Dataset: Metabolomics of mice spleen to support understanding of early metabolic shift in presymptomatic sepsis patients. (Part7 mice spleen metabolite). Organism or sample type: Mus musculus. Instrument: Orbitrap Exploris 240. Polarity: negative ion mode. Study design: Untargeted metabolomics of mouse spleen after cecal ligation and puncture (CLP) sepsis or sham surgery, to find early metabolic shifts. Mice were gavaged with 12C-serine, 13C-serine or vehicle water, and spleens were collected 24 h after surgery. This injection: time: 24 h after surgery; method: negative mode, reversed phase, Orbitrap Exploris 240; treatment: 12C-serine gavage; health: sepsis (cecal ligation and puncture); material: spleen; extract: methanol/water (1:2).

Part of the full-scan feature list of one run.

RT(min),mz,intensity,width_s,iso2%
1.31,329.948,1.8e5,3,-
1.31,217.866,1.8e5,11,-
1.31,207.045,1.7e5,3,-
1.31,127.870,1.7e5,4,-
1.31,255.822,1.4e5,10,-
1.31,257.819,1.4e5,10,-
1.31,335.929,1.2e5,3,-
1.31,293.971,1.2e5,4,-
1.31,219.846,1.1e5,10,-
1.31,331.945,9.3e4,4,-
1.31,197.902,9.2e4,11,-
1.31,170.833,8.7e4,10,-
1.31,212.024,6.8e4,3,-
1.31,164.039,6.7e4,3,-
1.31,209.834,5.4e4,3,-
1.32,257.072,3.4e5,3,-
1.32,202.084,3.4e5,3,-
1.32,275.908,3.4e5,5,-
1.32,237.934,2.2e5,3,-
1.32,247.963,1.0e5,6,-
1.32,82.954,9.3e4,3,-
1.32,195.045,7.6e4,2,-
1.32,277.905,5.8e4,2,-
1.33,149.046,1.0e5,5,-
1.35,311.884,3.9e5,3,-
1.35,396.163,3.1e5,3,-
1.35,220.083,2.8e5,4,-
1.35,269.927,2.6e5,3,-
1.35,299.937,2.4e5,3,-
1.35,366.152,2.4e5,3,-
1.35,110.985,2.4e5,3,-
1.35,266.088,1.8e5,4,-
1.35,345.864,1.7e5,3,-
1.35,263.961,1.6e5,3,-
1.35,301.935,1.6e5,3,-
1.35,347.860,1.5e5,3,-
1.35,271.924,1.3e5,3,-
1.35,344.947,1.2e5,3,-
1.35,414.013,1.1e5,3,-
1.35,347.995,1.1e5,3,-
1.35,283.939,9.9e4,5,-
1.35,340.964,9.7e4,3,-
1.35,361.010,9.5e4,3,-
1.35,384.003,8.8e4,3,-
1.35,365.005,7.8e4,3,-
1.35,380.924,7.7e4,3,-
1.35,437.189,7.6e4,3,-
1.35,377.049,7.5e4,3,-
1.35,382.921,7.4e4,3,-
1.35,422.108,7.1e4,2,-
1.35,313.881,7.1e4,3,-
1.35,342.961,6.8e4,3,-
1.35,265.958,6.3e4,3,-
1.35,279.945,6.3e4,2,-
1.35,254.986,6.2e4,3,-
1.35,284.947,6.1e4,3,-
1.35,346.945,5.8e4,4,-
1.35,384.072,5.5e4,3,-
1.35,495.002,5.4e4,3,-
1.35,279.956,5.3e4,3,-
1.35,354.977,5.3e4,3,-
1.36,152.002,3.7e5,3,-
1.36,262.105,3.2e5,3,15
1.36,110.976,1.9e5,2,-
1.36,306.083,1.1e5,3,-
1.36,274.919,8.7e4,3,-
1.37,274.152,2.7e5,3,-
1.37,157.037,2.6e5,3,-
1.38,215.905,4.0e5,3,-
1.38,225.897,3.4e5,11,-
1.38,135.902,2.8e5,11,-
1.38,288.132,2.8e5,3,-
1.38,217.902,2.7e5,3,-
1.38,179.928,2.2e5,3,-
1.38,270.121,1.4e5,3,-
1.38,189.957,1.4e5,3,-
1.38,181.925,7.4e4,3,-
1.38,316.026,7.0e4,5,-
1.38,229.874,6.8e4,10,-
1.38,225.934,6.7e4,3,-
1.38,289.115,6.5e4,3,-
1.39,313.953,4.3e5,3,62
1.39,215.160,3.8e5,3,-
1.39,152.120,1.8e5,3,-
1.39,323.982,1.5e5,3,-
1.39,339.838,1.2e5,11,38
1.39,126.881,1.1e5,5,-
1.39,137.899,1.0e5,11,-
1.39,170.871,8.4e4,5,-
1.39,334.011,7.8e4,3,-
1.39,128.878,7.6e4,5,-
1.39,277.976,6.3e4,2,-
1.39,136.910,5.8e4,6,-
1.39,172.868,5.7e4,6,-
1.39,189.858,5.4e4,5,-
1.40,206.103,1.9e5,3,-
1.40,105.019,1.5e5,3,-
1.40,146.082,1.3e5,3,-
1.40,170.941,1.3e5,56,-
1.40,183.848,9.1e4,5,-
1.40,187.861,8.3e4,5,-
1.40,274.859,5.7e4,9,-
1.40,168.836,5.6e4,11,-
1.40,278.984,5.5e4,3,-
1.40,349.868,5.3e4,5,-
1.41,215.067,2.6e5,3,-
1.41,304.870,1.4e5,10,-
1.41,314.992,6.0e4,2,-
1.42,348.859,1.5e5,11,-
1.42,259.023,1.1e5,4,-
1.42,271.924,5.3e4,3,-
1.43,343.995,2.0e5,4,-
1.43,227.895,1.2e5,7,-
1.43,131.046,1.2e5,4,-
1.43,225.055,1.1e5,3,-
1.43,321.966,1.0e5,3,-
1.43,263.961,8.9e4,3,-
1.43,333.003,6.2e4,3,-
1.43,285.990,5.3e4,3,-
1.45,243.062,1.3e5,3,-
1.45,418.113,5.4e4,3,-
1.46,389.168,3.2e5,3,-
1.46,283.943,2.1e5,5,-
1.46,408.051,1.5e5,3,-
1.46,207.045,1.3e5,3,-
1.46,285.940,1.3e5,4,-
1.46,276.114,1.0e5,3,-
1.46,168.030,9.3e4,3,-
1.46,257.995,8.3e4,3,-
1.47,283.079,3.6e5,3,-
1.47,220.083,3.1e5,3,-
1.47,88.040,3.0e5,3,-
1.47,351.105,2.7e5,3,-
1.47,160.062,2.4e5,3,-
1.47,119.035,1.8e5,3,-
1.47,115.088,1.7e5,3,-
1.47,333.094,1.3e5,3,-
1.47,300.006,1.3e5,3,-
1.47,259.003,8.0e4,3,-
1.47,101.024,7.8e4,3,-
1.47,248.974,7.5e4,3,-
1.48,274.105,3.7e5,3,-
1.48,328.037,2.9e5,3,-
1.48,260.089,2.8e5,3,-
1.48,259.987,1.7e5,3,-
1.48,304.000,1.6e5,4,-
1.48,417.918,1.6e5,3,-
1.48,266.088,1.6e5,3,-
1.48,308.099,1.4e5,3,-
1.48,87.009,1.3e5,3,-
1.48,388.058,1.1e5,3,-
1.48,214.989,8.7e4,3,-
1.48,267.994,8.4e4,3,-
1.48,249.957,7.8e4,4,-
1.49,293.971,1.4e5,5,-
1.49,308.971,1.1e5,3,-
1.49,319.000,9.2e4,3,-
1.49,239.930,8.3e4,4,-
1.49,365.005,7.1e4,3,-
1.49,323.023,6.4e4,10,-
1.50,237.934,2.3e5,3,-
1.50,344.947,1.8e5,3,-
1.50,346.944,1.0e5,3,-
1.50,354.976,9.8e4,3,-
1.50,565.049,9.0e4,5,-
1.50,170.871,8.0e4,3,-
1.50,256.955,6.8e4,4,-
1.50,128.878,5.9e4,3,-
1.51,205.840,4.6e5,3,-
1.51,273.911,3.3e5,2,-
1.51,197.902,2.9e5,3,-
1.51,100.934,2.8e5,4,-
1.51,116.929,2.3e5,12,-
1.51,197.808,1.9e5,3,-
1.51,275.908,1.9e5,3,-
1.51,161.850,1.8e5,3,-
1.51,219.846,1.8e5,3,-
1.51,163.847,1.7e5,3,-
1.51,195.811,1.7e5,3,-
1.51,209.834,1.6e5,3,-
1.51,229.874,1.2e5,3,-
1.51,221.843,1.2e5,3,-
1.51,187.874,1.1e5,3,-
1.51,219.863,1.1e5,3,-
1.51,255.822,1.1e5,3,-
1.51,257.819,1.1e5,3,-
1.51,199.899,1.0e5,3,-
1.51,238.875,9.4e4,3,-
1.51,173.926,9.3e4,5,-
1.51,129.867,9.1e4,3,-
1.51,179.936,8.2e4,5,-
1.51,144.923,8.0e4,5,-
1.51,199.805,7.9e4,3,-
1.51,257.914,7.9e4,3,-
1.51,228.846,7.8e4,3,-
1.51,148.879,7.5e4,3,-
1.51,223.902,7.5e4,3,-
1.51,85.947,7.4e4,5,-
1.51,170.833,7.2e4,3,-
1.51,153.913,7.2e4,3,-
1.51,189.871,7.1e4,3,-
1.51,119.908,6.7e4,3,-
1.51,230.843,6.0e4,3,-
1.51,123.878,5.9e4,3,-
1.51,213.873,5.7e4,3,-
1.51,347.911,5.6e4,3,-
1.51,133.907,5.4e4,3,-
1.53,157.872,1.5e5,5,-
1.53,123.902,8.7e4,3,-
1.53,239.903,7.3e4,3,-
1.53,136.910,7.3e4,3,-
1.53,180.900,6.9e4,3,-
1.54,101.941,1.0e5,5,-
1.54,222.098,7.7e4,3,-
1.54,236.929,6.1e4,5,-
1.54,143.935,5.7e4,15,-
1.55,201.088,4.6e5,2,-
1.55,145.062,4.3e5,2,-
1.55,89.024,4.1e5,9,-
1.55,130.062,3.7e5,3,-
1.55,128.035,3.4e5,2,-
1.55,232.931,3.1e5,3,-
1.55,205.035,1.6e5,2,-
1.55,143.952,1.4e5,3,-
1.55,229.937,1.3e5,3,-
1.55,590.195,1.0e5,3,-
1.55,189.940,9.1e4,3,-
1.55,175.072,8.6e4,3,-
1.55,752.247,6.8e4,5,-
1.55,258.075,6.2e4,3,-
1.55,141.936,6.2e4,3,-
1.56,71.014,4.8e5,3,-
1.56,85.030,4.0e5,3,-
1.56,248.071,3.7e5,2,-
1.56,175.025,2.4e5,3,-
1.56,219.015,2.2e5,3,-
1.56,331.948,2.0e5,3,-
1.56,236.005,1.9e5,5,-
1.56,355.009,1.6e5,5,-
1.56,162.982,1.5e5,7,-
1.56,237.025,1.4e5,3,-
1.56,250.003,1.3e5,3,-
1.56,145.014,1.3e5,3,-
1.56,83.014,1.2e5,3,-
1.56,157.931,1.2e5,3,-
1.56,101.024,1.1e5,3,-
1.56,295.031,7.3e4,2,-
1.56,132.030,6.3e4,3,-
1.56,201.071,6.2e4,3,-
1.57,290.088,4.3e5,3,-
1.57,383.047,2.3e5,3,-
1.57,445.158,1.9e5,3,-
1.57,103.004,1.3e5,3,-
1.57,230.998,7.6e4,3,-
1.57,272.934,7.1e4,4,-
1.58,435.959,1.7e5,4,-
1.58,471.935,1.4e5,4,-
1.58,289.937,1.3e5,15,-
1.58,335.942,8.7e4,11,-
1.58,102.934,7.7e4,52,-
1.58,306.989,6.9e4,5,-
1.59,325.042,5.4e4,5,-
1.60,115.004,3.8e5,4,-
1.61,221.060,7.2e4,3,-
1.61,221.903,6.9e4,4,-
1.61,125.018,6.3e4,3,-
1.63,329.008,8.7e4,3,-
1.63,339.838,7.9e4,6,-
1.66,315.885,3.9e5,13,-
1.66,317.882,2.5e5,10,17
1.67,317.937,1.8e5,3,-
1.67,279.908,1.4e5,17,29
1.67,325.913,1.2e5,15,-
1.67,319.934,1.1e5,4,-
1.67,533.222,9.5e4,3,-
1.67,281.960,7.1e4,4,-
1.68,197.808,1.2e5,11,-
1.68,249.055,8.3e4,5,-
1.68,199.805,5.6e4,10,-
1.71,163.847,1.5e5,9,-
1.71,161.850,1.4e5,10,-
1.71,221.842,1.2e5,11,-
1.71,219.863,1.2e5,9,-
1.71,195.811,1.1e5,10,-
1.71,129.867,1.1e5,10,-
1.71,257.819,9.9e4,11,-
1.71,228.846,5.6e4,9,-
1.72,207.837,4.4e5,9,-
1.72,205.840,4.2e5,9,-
1.72,100.934,3.2e5,5,-
1.72,116.928,2.5e5,4,-
1.72,270.911,1.9e5,3,-
1.72,219.845,1.9e5,11,-
1.72,146.046,1.3e5,4,-
1.72,209.834,1.3e5,10,-
1.72,272.908,1.2e5,3,-
1.72,255.822,9.9e4,11,-
1.72,280.940,9.5e4,4,-
1.72,148.879,6.1e4,15,-
1.72,119.908,5.9e4,7,-
1.72,290.968,5.3e4,4,-
1.73,123.878,6.2e4,10,-
1.75,137.899,4.6e5,10,-
1.75,197.902,3.9e5,9,-
1.75,163.941,1.5e5,11,-
1.75,199.899,1.4e5,9,-
1.75,187.874,1.3e5,9,-
1.75,123.902,1.2e5,15,-
1.75,153.913,1.1e5,9,-
1.75,511.793,1.0e5,9,-
1.75,189.870,9.1e4,10,-
1.75,238.875,8.2e4,10,-
1.75,213.873,8.0e4,9,-
1.75,293.885,7.8e4,9,-
1.75,91.912,7.0e4,9,-
1.75,275.919,6.9e4,8,-
1.75,265.890,6.2e4,9,-
1.75,303.913,5.9e4,9,-
1.75,143.884,5.6e4,9,-
1.75,169.907,5.4e4,9,-
1.76,201.136,4.0e5,3,-
1.76,229.874,2.0e5,11,-
1.76,233.930,1.3e5,26,-
1.76,101.941,1.2e5,26,-
1.76,179.936,1.2e5,11,-
1.76,465.787,9.3e4,6,-
1.76,223.902,8.8e4,9,-
1.76,231.871,7.5e4,9,-
1.77,134.865,4.4e5,5,-
1.77,155.874,2.4e5,6,-
1.77,136.863,1.8e5,6,-
1.77,157.872,1.5e5,5,-
1.77,336.859,1.3e5,7,37
1.77,180.900,1.2e5,11,-
1.77,136.910,1.2e5,21,-
1.77,134.988,1.1e5,12,-
1.77,307.856,1.1e5,11,-
1.77,172.868,8.3e4,20,-
1.77,257.914,7.5e4,11,-
1.77,344.866,7.0e4,6,-
1.77,251.913,5.5e4,3,-
1.78,185.093,1.1e5,4,-
1.78,330.040,5.4e4,3,-
1.79,198.936,4.1e5,56,-
1.79,239.903,1.5e5,6,-
1.79,375.037,1.2e5,3,-
1.79,365.008,9.9e4,3,-
1.79,354.979,8.6e4,3,-
1.79,248.904,7.1e4,9,-
1.80,126.881,1.5e5,16,-
1.80,162.893,5.4e4,25,-
1.81,143.935,1.2e5,13,-
1.81,748.398,1.2e5,3,-
1.81,342.088,8.3e4,3,-
1.81,349.868,7.3e4,18,-
1.83,251.973,2.9e5,3,-
1.83,407.016,1.8e5,3,-
1.83,251.115,1.5e5,3,-
1.83,241.945,1.2e5,3,-
1.83,278.049,1.1e5,3,-
1.83,191.020,8.3e4,5,-
1.83,303.005,7.9e4,3,-
1.83,345.045,7.6e4,3,-
1.83,243.942,7.5e4,3,-
1.83,205.968,7.0e4,3,-
1.83,112.988,5.8e4,8,-
1.83,142.999,5.5e4,4,-
1.83,268.015,5.5e4,3,-
1.84,449.147,4.3e5,2,-
1.84,270.010,4.2e5,3,6
1.84,419.933,3.5e5,4,6
1.84,400.055,3.2e5,3,-
1.84,322.039,3.0e5,3,-
1.84,446.061,2.8e5,3,-
1.84,250.965,2.7e5,4,-
1.84,330.072,2.5e5,3,-
1.84,349.120,2.0e5,3,-
1.84,517.134,1.4e5,3,-
1.84,373.927,1.1e5,4,-
1.84,286.062,1.1e5,3,-
1.84,653.940,1.0e5,3,-
1.84,307.000,1.0e5,4,-
1.84,242.015,9.4e4,3,-
1.84,253.971,9.1e4,3,-
1.84,103.920,9.0e4,4,-
1.84,324.036,8.6e4,3,-
1.84,258.999,8.2e4,4,-
1.84,389.005,7.9e4,3,-
1.84,232.041,7.8e4,3,-
1.84,208.972,7.7e4,3,-
1.84,89.941,7.4e4,5,-
1.84,87.925,6.9e4,4,-
1.84,349.058,6.8e4,3,-
1.84,319.961,5.7e4,3,-
1.84,198.994,5.4e4,3,-
1.84,407.932,5.3e4,4,-
1.85,328.982,1.9e5,5,-
1.85,240.937,1.6e5,5,-
1.85,242.934,1.1e5,5,-
1.85,582.866,1.0e5,5,-
